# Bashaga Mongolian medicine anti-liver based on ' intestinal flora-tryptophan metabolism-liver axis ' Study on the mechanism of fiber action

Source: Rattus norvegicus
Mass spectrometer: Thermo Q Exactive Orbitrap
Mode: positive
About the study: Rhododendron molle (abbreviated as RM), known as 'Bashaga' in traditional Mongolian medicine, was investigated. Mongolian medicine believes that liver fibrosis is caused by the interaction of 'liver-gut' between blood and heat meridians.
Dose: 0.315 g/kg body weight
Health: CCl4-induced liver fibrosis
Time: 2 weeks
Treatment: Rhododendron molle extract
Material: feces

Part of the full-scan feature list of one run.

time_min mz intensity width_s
0.07 141.959 1.0e8 25
0.07 139.963 6.3e6 25
0.07 264.873 5.0e6 11
0.07 276.897 3.3e6 21
1.19 128.019 2.4e8 10
1.19 110.009 1.6e8 10
1.19 218.984 4.8e7 8
1.19 151.035 3.6e7 8
1.19 129.020 3.0e7 8
1.19 241.999 2.9e7 8
1.19 111.010 2.1e7 8
1.19 146.030 1.7e7 10
1.19 100.025 1.5e7 8
1.19 200.973 1.3e7 8
1.19 123.041 5.3e6 8
1.19 223.989 5.1e6 8
1.19 125.986 4.7e6 10
1.19 152.036 4.1e6 10
1.19 132.998 3.3e6 10
1.19 118.035 3.2e6 10
1.19 216.951 3.2e6 10
1.19 286.958 2.8e6 8
1.22 105.004 1.4e7 10
1.22 232.923 1.2e7 13
1.22 255.939 8.4e6 10
1.22 250.933 5.1e6 13
1.22 273.949 4.1e6 10
1.26 147.113 3.0e7 11
1.26 130.086 1.8e7 11
1.26 126.103 6.0e6 8
1.26 129.139 4.9e6 11
1.33 189.160 1.0e7 11
1.36 209.129 6.9e6 9
1.36 188.176 2.9e6 13
1.47 203.053 7.3e6 9
1.47 164.128 5.0e6 11
1.47 134.118 3.7e6 9
1.47 205.155 3.2e6 11
1.47 193.118 2.9e6 11
1.51 148.060 6.7e7 11
1.51 130.050 2.5e7 11
1.51 120.066 1.4e7 8
1.51 280.995 1.1e7 11
1.51 255.145 7.7e6 17
1.51 169.097 5.8e6 8
1.51 152.071 5.1e6 8
1.51 102.055 4.5e6 11
1.51 319.161 2.7e6 13
1.54 159.077 3.3e7 11
1.54 176.103 2.7e7 11
1.54 132.113 8.4e6 11
1.54 115.087 7.0e6 11
1.54 174.969 3.6e6 17
1.58 148.097 6.3e6 11
1.61 162.112 2.2e7 9
1.61 112.051 1.3e7 9
1.61 265.112 1.1e7 6
1.61 160.097 4.6e6 13
1.61 122.072 4.4e6 6
1.61 175.108 3.5e6 11
1.61 144.048 3.0e6 9
1.65 250.985 1.6e7 13
1.65 192.979 5.8e6 11
1.65 265.000 3.3e6 13
1.68 175.071 1.6e7 8
1.68 225.123 6.8e6 8
1.68 274.092 3.8e6 8
1.68 244.079 3.6e6 8
1.72 132.102 2.0e8 8
1.72 116.071 4.1e7 8
1.72 204.087 1.6e7 11
1.72 186.076 6.9e6 11
1.72 146.118 5.6e6 8
1.72 222.097 3.4e6 11
1.72 168.066 2.8e6 11
1.75 138.055 1.2e7 13
1.79 148.133 2.7e8 11
1.79 141.066 9.0e7 9
1.79 212.103 4.0e7 11
1.79 144.102 2.9e7 11
1.79 189.123 1.2e7 11
1.79 245.113 3.0e6 11
1.79 219.098 2.8e6 11
1.79 176.092 2.8e6 11
1.79 130.086 2.8e6 11
1.82 160.133 4.7e6 9
1.82 295.011 2.6e6 27
2.00 128.951 3.9e6 25
2.21 212.103 1.8e7 10
2.24 141.959 1.1e8 59
2.24 159.969 4.5e7 57
2.24 113.964 3.3e7 71
2.24 139.963 6.6e6 57
2.24 131.974 5.3e6 77
2.24 264.873 3.7e6 23
2.24 158.961 3.2e6 52
2.24 130.967 3.0e6 48
2.24 200.972 2.9e6 63
2.24 157.974 2.7e6 44
2.34 118.087 1.5e7 16
2.45 160.133 7.9e6 10
2.45 220.118 6.1e6 10
2.45 169.990 5.7e6 8
2.45 241.975 4.2e6 10
2.48 136.062 2.2e7 8
2.48 290.134 6.4e6 10
2.48 186.087 5.2e6 8
2.48 152.057 3.6e6 8
2.48 146.118 3.0e6 8
2.52 113.035 2.2e7 10
2.52 246.134 2.9e6 14
2.52 264.144 2.7e6 14
2.55 212.959 7.9e6 10
2.55 184.964 3.3e6 10
2.55 238.155 2.8e6 10
2.55 225.991 2.6e6 8
2.62 155.082 3.4e7 13
2.62 150.058 2.4e7 13
2.62 137.071 1.3e7 13
2.62 133.032 8.6e6 13
2.62 168.113 7.6e6 13
2.66 124.040 6.2e7 9
2.66 139.050 1.4e7 11
2.73 171.149 7.1e6 13
2.76 137.046 1.1e8 10
2.76 153.041 5.4e7 8
2.76 160.133 3.9e7 8
2.76 166.072 3.3e7 8
2.76 176.128 1.3e7 8
2.76 230.186 6.7e6 8
2.76 187.108 5.1e6 8
2.76 260.124 4.7e6 8
2.76 247.129 4.6e6 10
2.76 170.081 4.5e6 8
2.76 220.100 3.8e6 8
2.76 247.165 3.2e6 8
2.76 299.160 3.1e6 10
2.76 217.118 3.0e6 10
2.76 143.118 2.9e6 8
2.76 204.087 2.9e6 10
2.76 192.160 2.8e6 10
2.76 126.092 2.8e6 8
2.76 232.154 2.8e6 10
2.76 200.103 2.7e6 8
2.76 168.066 2.7e6 10
2.80 196.097 7.6e7 8
2.80 204.134 7.4e7 8
2.80 182.081 2.9e7 8
2.80 136.076 1.4e7 8
2.80 276.108 1.2e7 10
2.80 165.055 1.1e7 6
2.80 209.128 7.7e6 12
2.80 136.062 6.8e6 8
2.80 252.109 6.4e6 6
2.80 190.144 5.2e6 12
2.80 230.113 4.8e6 10
2.80 267.134 4.6e6 12
2.80 174.124 4.5e6 8
2.80 138.055 4.1e6 10
2.80 186.076 3.8e6 12
2.80 239.139 3.6e6 17
2.80 123.044 3.5e6 10
2.80 194.118 3.5e6 8
2.80 260.197 3.0e6 10
2.80 147.044 2.9e6 10
2.80 219.134 2.9e6 8
2.80 300.192 2.8e6 10
2.80 294.118 2.8e6 10
2.80 271.140 2.7e6 8
2.83 434.189 8.6e6 10
2.83 121.065 5.0e6 10
2.83 261.144 5.0e6 10
2.83 152.057 3.9e6 10
2.87 132.102 5.9e7 12
2.87 184.060 1.2e7 10
2.87 166.050 5.3e6 8
2.87 148.039 2.6e6 12
2.90 150.091 1.1e7 8
2.90 127.050 1.1e7 8
2.90 210.112 7.9e6 10
2.90 217.155 5.4e6 10
2.90 215.139 5.4e6 12
2.90 269.149 4.4e6 19
2.90 362.160 2.8e6 8
2.90 324.180 2.7e6 8
2.94 167.056 1.3e7 10
2.94 174.149 6.9e6 8
2.97 158.081 4.0e7 10
2.97 113.964 3.3e7 36
2.97 226.107 3.2e7 8
2.97 248.114 3.4e6 8
2.97 336.155 3.2e6 10
3.00 120.081 6.3e7 8
3.00 166.086 6.2e7 8
3.00 223.144 9.9e6 10
3.04 220.118 1.3e7 8
3.04 346.165 4.3e6 8
3.04 128.144 3.6e6 8
3.04 233.150 3.3e6 10
3.04 283.165 2.9e6 10
